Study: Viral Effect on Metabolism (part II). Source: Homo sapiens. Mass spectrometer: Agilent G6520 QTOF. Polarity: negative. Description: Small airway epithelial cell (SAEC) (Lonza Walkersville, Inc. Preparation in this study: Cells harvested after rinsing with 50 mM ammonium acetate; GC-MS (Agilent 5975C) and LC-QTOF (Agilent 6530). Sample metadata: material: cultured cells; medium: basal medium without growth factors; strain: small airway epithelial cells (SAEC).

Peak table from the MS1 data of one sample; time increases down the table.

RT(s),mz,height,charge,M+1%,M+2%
165,543.154,1.9e3,-,-,-
165,564.400,1.6e3,-,-,-
165,580.965,1.4e3,-,-,-
166,644.959,3.2e3,-,-,-
166,819.524,2.7e3,-,-,-
166,283.031,1.3e3,-,-,-
166,165.023,1.1e3,-,-,-
167,848.407,1.8e3,1,37,-
167,562.382,1.6e3,-,-,-
167,415.039,1.4e3,-,-,-
167,659.508,1.2e3,-,-,-
168,594.962,2.9e3,-,-,-
168,1141.664,2.0e3,1,68,41
168,1139.648,2.0e3,1,56,-
168,1137.633,1.4e3,1,49,-
169,530.965,1.8e3,-,-,-
169,459.299,1.5e3,-,-,-
169,787.541,1.4e3,1,61,-
170,777.552,3.0e3,-,-,-
170,380.975,2.7e3,-,-,-
170,243.065,1.9e3,-,-,-
170,326.110,1.8e3,-,-,-
170,477.290,1.3e3,-,-,-
171,480.969,2.2e3,-,-,-
171,534.349,1.5e3,-,-,-
171,761.542,1.3e3,-,-,-
171,1111.626,1.1e3,1,85,-
172,741.474,3.4e3,-,-,-
172,544.965,2.9e3,-,-,-
172,759.517,2.6e3,1,57,-
172,541.339,2.5e3,1,30,-
172,585.364,1.2e3,-,-,-
172,534.354,1.2e3,-,-,-
173,497.313,3.5e3,1,36,-
173,439.082,1.5e3,-,-,-
173,1085.613,1.4e3,-,-,-
174,430.973,2.6e3,-,-,-
174,693.466,2.5e3,1,46,-
174,715.475,2.1e3,-,-,-
174,707.352,1.9e3,1,40,-
174,194.054,1.3e3,-,-,-
174,349.239,1.2e3,-,-,-
175,530.320,2.9e3,1,38,-
175,395.247,2.6e3,-,-,-
175,716.517,1.9e3,-,-,-
175,1061.602,1.8e3,1,52,-
175,439.274,1.6e3,-,-,-
176,557.334,3.8e3,1,33,-
176,691.453,3.2e3,1,40,-
176,330.980,3.2e3,-,-,-
176,806.429,3.1e3,-,-,-
176,351.222,2.8e3,-,-,-
176,504.304,2.2e3,1,40,-
176,335.225,2.2e3,-,-,-
176,483.132,1.4e3,-,-,-
177,804.415,2.9e3,1,43,-
177,767.371,2.7e3,1,40,-
177,1117.661,2.6e3,1,63,-
177,121.030,1.7e3,-,-,-
177,601.361,1.6e3,1,47,-
177,266.089,1.2e3,-,-,-
177,138.020,1.2e3,-,-,-
178,811.402,1.2e3,-,-,-
179,394.975,2.6e3,-,-,-
179,501.280,1.4e3,-,-,-
179,526.288,1.1e3,-,-,-
180,344.980,2.0e3,-,-,-
180,368.975,1.9e3,-,-,-
180,844.408,1.9e3,-,-,-
180,649.312,1.5e3,-,-,-
181,485.278,3.4e3,-,-,-
181,822.418,2.9e3,1,35,-
181,367.215,2.0e3,-,-,-
181,842.390,1.5e3,-,-,-
181,481.421,1.1e3,-,-,-
182,500.275,3.6e3,-,-,-
182,275.101,1.2e3,-,-,-
183,474.262,2.1e3,1,40,-
183,739.343,1.9e3,-,-,-
184,476.277,3.7e3,1,35,-
184,641.247,2.6e3,-,-,-
184,219.175,1.3e3,-,-,-
184,421.046,1.2e3,-,-,-
184,315.127,1.2e3,-,-,-
184,486.282,1.1e3,-,-,-
185,399.081,3.9e3,-,-,-
185,821.409,3.0e3,-,-,-
185,243.063,1.7e3,-,-,-
185,529.301,1.6e3,-,-,-
185,279.038,1.5e3,-,-,-
185,820.568,1.1e3,-,-,-
185,112.985,1.1e3,-,-,-
186,349.204,1.8e3,-,-,-
186,421.403,1.7e3,-,-,-
186,794.394,1.2e3,-,-,-
187,792.377,2.2e3,1,43,-
187,621.278,1.7e3,-,-,-
188,395.388,3.4e3,1,31,-
188,481.297,2.0e3,-,-,-
188,744.548,1.4e3,-,-,-
189,439.084,1.5e3,-,-,-
189,725.524,1.1e3,-,-,-
189,274.054,1.1e3,-,-,-
189,461.045,1.1e3,-,-,-
190,425.362,2.1e3,-,-,-
190,250.143,1.9e3,-,-,-
190,681.318,1.8e3,-,-,-
190,381.372,1.8e3,-,-,-
190,383.350,1.7e3,-,-,-
190,818.583,1.5e3,1,54,-
190,415.040,1.4e3,-,-,-
190,261.058,1.3e3,-,-,-
190,294.983,1.1e3,-,-,-
191,439.375,1.4e3,-,-,-
192,250.146,2.2e3,-,-,-
192,344.114,1.6e3,-,-,-
192,244.986,1.5e3,-,-,-
193,667.299,3.7e3,1,40,-
193,271.084,3.2e3,-,-,-
193,411.349,1.2e3,-,-,-
194,401.056,3.4e3,-,-,-
194,539.139,2.0e3,-,-,-
194,242.079,1.8e3,-,-,-
194,391.356,1.6e3,-,-,-
194,438.257,1.3e3,-,-,-
194,287.101,1.2e3,-,-,-
195,239.077,3.7e3,-,-,-
195,233.045,3.6e3,-,-,-
195,645.315,3.2e3,1,45,-
195,353.339,1.9e3,-,-,-
195,251.135,1.6e3,-,-,-
195,342.274,1.5e3,-,-,-
195,460.242,1.2e3,-,-,-
195,383.065,1.2e3,-,-,-
196,180.990,3.6e3,-,-,-
196,205.054,1.9e3,-,-,-
196,381.080,1.7e3,-,-,-
196,305.210,1.7e3,-,-,-
196,365.105,1.3e3,-,-,-
196,257.048,1.2e3,-,-,-
196,672.493,1.2e3,-,-,-
197,397.332,2.3e3,1,31,-
197,183.013,2.0e3,-,-,-
197,135.971,1.3e3,-,-,-
197,291.102,1.1e3,-,-,-
197,780.027,1.1e3,-,-,-
198,366.109,3.6e3,-,-,-
198,653.284,2.9e3,1,37,-
198,125.013,1.5e3,-,-,-
198,251.132,1.3e3,-,-,-
199,400.110,1.4e3,-,-,-
199,165.021,1.2e3,-,-,-
199,446.227,1.2e3,-,-,-
199,439.077,1.1e3,-,-,-
200,237.113,2.5e3,-,-,-
200,363.325,1.8e3,-,-,-
200,307.159,1.3e3,-,-,-
200,383.325,1.3e3,-,-,-
201,201.035,1.7e3,-,-,-
201,291.198,1.6e3,-,-,-
202,327.253,3.1e3,-,-,-
202,225.080,2.8e3,-,-,-
202,212.086,2.6e3,-,-,-
202,365.100,1.8e3,-,-,-
202,410.219,1.6e3,-,-,-
202,131.031,1.2e3,-,-,-
204,617.283,3.1e3,1,39,-
204,369.300,1.6e3,-,-,-
204,410.223,1.5e3,-,-,-
204,499.363,1.4e3,-,-,-
204,369.113,1.4e3,-,-,-
204,639.269,1.4e3,-,-,-
204,565.214,1.3e3,-,-,-
204,476.164,1.2e3,-,-,-
205,494.183,2.9e3,-,-,-
205,335.294,2.1e3,-,-,-
205,170.079,1.9e3,-,-,-
205,194.988,1.7e3,-,-,-
205,216.037,1.4e3,-,-,-
205,370.282,1.4e3,-,-,-
205,261.057,1.3e3,-,-,-
205,495.192,1.3e3,-,-,-
205,579.216,1.2e3,-,-,-
206,283.029,1.8e3,-,-,-
207,333.279,2.7e3,1,32,-
207,910.549,1.6e3,-,-,-
207,358.157,1.2e3,-,-,-
208,356.174,2.8e3,1,25,-
208,485.348,1.5e3,-,-,-
208,403.141,1.2e3,-,-,-
209,313.238,1.7e3,-,-,-
209,899.588,1.5e3,1,60,-
209,510.154,1.1e3,-,-,-
209,226.078,1.1e3,-,-,-
209,745.503,1.1e3,-,-,-
210,911.562,3.2e3,1,52,-
210,909.546,2.9e3,-,-,-
210,551.200,2.9e3,-,-,-
210,174.056,1.3e3,-,-,-
211,210.084,3.8e3,-,-,-
211,325.280,2.8e3,-,-,-
211,429.302,2.7e3,1,33,-
211,876.590,1.5e3,-,-,-
211,131.033,1.3e3,-,-,-
211,907.533,1.2e3,1,65,-
211,471.327,1.1e3,-,-,-
211,474.210,1.1e3,-,-,-
212,901.586,1.4e3,-,-,-
213,299.257,3.8e3,1,19,-
213,354.247,3.5e3,-,-,-
213,211.073,2.3e3,-,-,-
213,429.298,2.0e3,1,44,-
213,457.318,1.7e3,-,-,-
213,250.018,1.1e3,-,-,-
213,287.101,1.1e3,-,-,-
214,463.321,2.0e3,-,-,-
214,477.320,1.9e3,-,-,-
214,373.293,1.4e3,-,-,-
214,510.348,1.3e3,-,-,-
214,216.036,1.1e3,-,-,-
215,843.537,2.5e3,1,55,-
216,379.249,3.4e3,1,34,-
216,881.517,2.0e3,1,57,-
216,327.249,1.3e3,-,-,-
216,625.382,1.1e3,-,-,-
217,306.251,3.0e3,-,-,-
217,210.077,2.9e3,-,-,-
217,869.552,2.0e3,1,49,-
217,308.190,1.7e3,-,-,-
218,303.232,3.0e3,1,31,-
218,509.348,2.8e3,-,-,-
218,344.147,2.5e3,-,-,-
218,311.158,2.4e3,-,-,-
218,495.333,2.2e3,1,33,-
218,249.149,1.1e3,-,-,-
219,321.211,3.8e3,1,23,-
219,195.067,3.1e3,-,-,-
219,214.050,1.2e3,-,-,-
219,174.050,1.1e3,-,-,-
220,211.067,2.5e3,-,-,-
221,507.333,1.6e3,-,-,-
221,403.302,1.4e3,-,-,-
221,508.300,1.2e3,-,-,-
222,166.051,3.1e3,-,-,-
222,855.501,2.3e3,1,52,-
222,329.234,2.3e3,-,-,-
222,212.067,2.0e3,-,-,-
222,901.551,1.1e3,1,61,-
223,728.387,1.4e3,-,-,-
223,877.554,1.2e3,-,-,-
224,537.317,2.1e3,-,-,-
224,817.522,1.8e3,-,-,-
224,237.090,1.3e3,-,-,-
224,974.596,1.2e3,-,-,-
225,181.065,2.3e3,-,-,-
225,149.045,1.5e3,-,-,-
225,903.557,1.4e3,-,-,-
225,107.036,1.3e3,-,-,-
226,298.141,2.7e3,-,-,-
226,212.071,2.2e3,-,-,-
226,131.034,2.1e3,-,-,-
226,829.485,2.0e3,1,49,-
226,277.216,1.9e3,-,-,-
226,443.291,1.5e3,-,-,-
226,791.506,1.4e3,1,53,-
226,482.321,1.3e3,-,-,-
226,972.578,1.1e3,-,-,-
227,210.074,2.4e3,-,-,-
227,283.031,2.0e3,-,-,-
227,435.294,1.9e3,-,-,-
227,726.373,1.6e3,-,-,-
228,267.232,3.3e3,-,-,-
228,351.222,3.3e3,-,-,-
228,882.995,3.3e3,-,-,-
228,339.198,2.4e3,-,-,-
228,365.264,2.3e3,-,-,-
228,261.058,2.3e3,-,-,-
228,121.032,1.6e3,-,-,-
228,691.975,1.6e3,-,-,-
228,941.003,1.6e3,-,-,-
228,866.006,1.2e3,-,-,-
228,367.357,1.2e3,-,-,-
228,184.059,1.1e3,-,-,-
229,467.301,2.2e3,1,42,-
229,413.124,1.9e3,-,-,-
229,597.342,1.8e3,-,-,-
229,803.470,1.7e3,1,54,-
229,449.293,1.6e3,1,45,-
229,273.106,1.3e3,-,-,-
229,180.992,1.2e3,-,-,-
230,366.109,3.5e3,-,-,-
230,143.035,3.2e3,-,-,-
230,611.263,1.1e3,-,-,-
231,511.297,3.7e3,-,-,-
231,781.484,3.6e3,1,38,-
231,538.309,2.5e3,1,39,-
231,398.120,2.0e3,-,-,-
232,101.024,3.0e3,-,-,-
232,71.014,2.9e3,-,-,-
232,536.303,2.3e3,-,-,-
232,700.526,2.1e3,-,-,-
232,461.194,1.6e3,-,-,-
232,765.491,1.2e3,-,-,-
232,295.225,1.1e3,-,-,-
233,216.035,1.8e3,-,-,-
233,879.547,1.1e3,-,-,-
234,700.357,3.5e3,1,43,-
234,528.161,2.0e3,-,-,-
234,395.216,1.2e3,-,-,-
234,248.052,1.2e3,-,-,-
235,251.202,2.7e3,-,-,-
235,851.524,1.4e3,1,53,-
235,318.115,1.4e3,-,-,-
235,415.263,1.3e3,-,-,-
236,356.222,1.7e3,-,-,-
236,433.305,1.1e3,-,-,-
237,473.205,3.5e3,1,32,-
237,851.405,3.2e3,1,41,25
237,531.271,1.8e3,1,39,-
237,342.325,1.4e3,-,-,-
237,293.182,1.3e3,-,-,-
237,280.981,1.1e3,-,-,-
238,174.047,1.3e3,-,-,-
239,205.054,2.4e3,-,-,-
239,508.274,2.2e3,-,-,-
239,251.200,1.7e3,-,-,-
239,701.531,1.2e3,-,-,-
239,239.125,1.1e3,-,-,-
239,726.540,1.1e3,-,-,-
240,330.078,1.2e3,-,-,-
241,447.133,1.3e3,-,-,-
241,318.118,1.2e3,-,-,-
241,484.273,1.2e3,-,-,-
241,230.992,1.1e3,-,-,-
242,314.104,3.8e3,-,-,-
242,70.067,2.0e3,-,-,-
242,321.240,1.3e3,-,-,-
242,742.536,1.2e3,-,-,-
242,339.202,1.1e3,-,-,-
242,415.043,1.1e3,-,-,-
243,273.104,1.6e3,-,-,-
243,410.186,1.2e3,-,-,-
244,211.065,3.0e3,-,-,-
244,344.151,2.8e3,-,-,-
244,298.142,1.5e3,-,-,-
244,347.011,1.4e3,-,-,-
244,250.021,1.3e3,-,-,-
244,345.092,1.1e3,-,-,-
245,323.256,2.5e3,1,33,-
245,229.145,2.0e3,-,-,-
246,249.034,3.1e3,-,-,-
246,220.065,2.1e3,-,-,-
246,290.037,1.8e3,-,-,-
246,620.240,1.5e3,-,-,-
246,283.028,1.2e3,-,-,-
246,130.994,1.1e3,-,-,-
246,125.014,1.1e3,-,-,-
246,358.155,1.1e3,-,-,-
247,473.197,2.2e3,-,-,-
247,275.103,1.5e3,-,-,-
247,433.320,1.4e3,-,-,-
247,420.135,1.3e3,-,-,-
247,338.242,1.1e3,-,-,-
248,394.192,1.3e3,-,-,-
248,494.165,1.2e3,-,-,-
248,223.170,1.1e3,-,-,-
249,295.126,1.7e3,-,-,-
250,337.242,3.5e3,-,-,-
250,202.054,2.4e3,-,-,-
250,516.146,2.0e3,-,-,-
250,291.102,1.8e3,-,-,-
250,406.113,1.8e3,-,-,-
250,327.158,1.4e3,-,-,-
251,272.107,2.1e3,-,-,-
251,518.132,2.1e3,-,-,-
251,431.314,1.4e3,-,-,-
251,383.067,1.2e3,-,-,-
251,172.037,1.1e3,-,-,-
252,293.177,2.5e3,-,-,-
252,287.101,1.1e3,-,-,-
253,285.046,3.3e3,-,-,-
253,194.056,1.8e3,-,-,-
253,171.007,1.6e3,-,-,-
253,258.154,1.5e3,-,-,-
253,499.147,1.3e3,-,-,-
253,248.048,1.2e3,-,-,-
254,330.143,2.8e3,-,-,-
254,502.151,2.8e3,-,-,-
254,311.158,1.8e3,-,-,-
254,269.138,1.4e3,-,-,-
254,316.115,1.4e3,-,-,-
254,1037.073,1.3e3,-,-,-
255,273.102,1.6e3,-,-,-
255,351.095,1.4e3,-,-,-
255,339.196,1.2e3,-,-,-
256,439.320,1.6e3,-,-,-
256,295.228,1.6e3,-,-,-
256,482.173,1.4e3,-,-,-
256,410.192,1.2e3,-,-,-
256,311.218,1.1e3,-,-,-
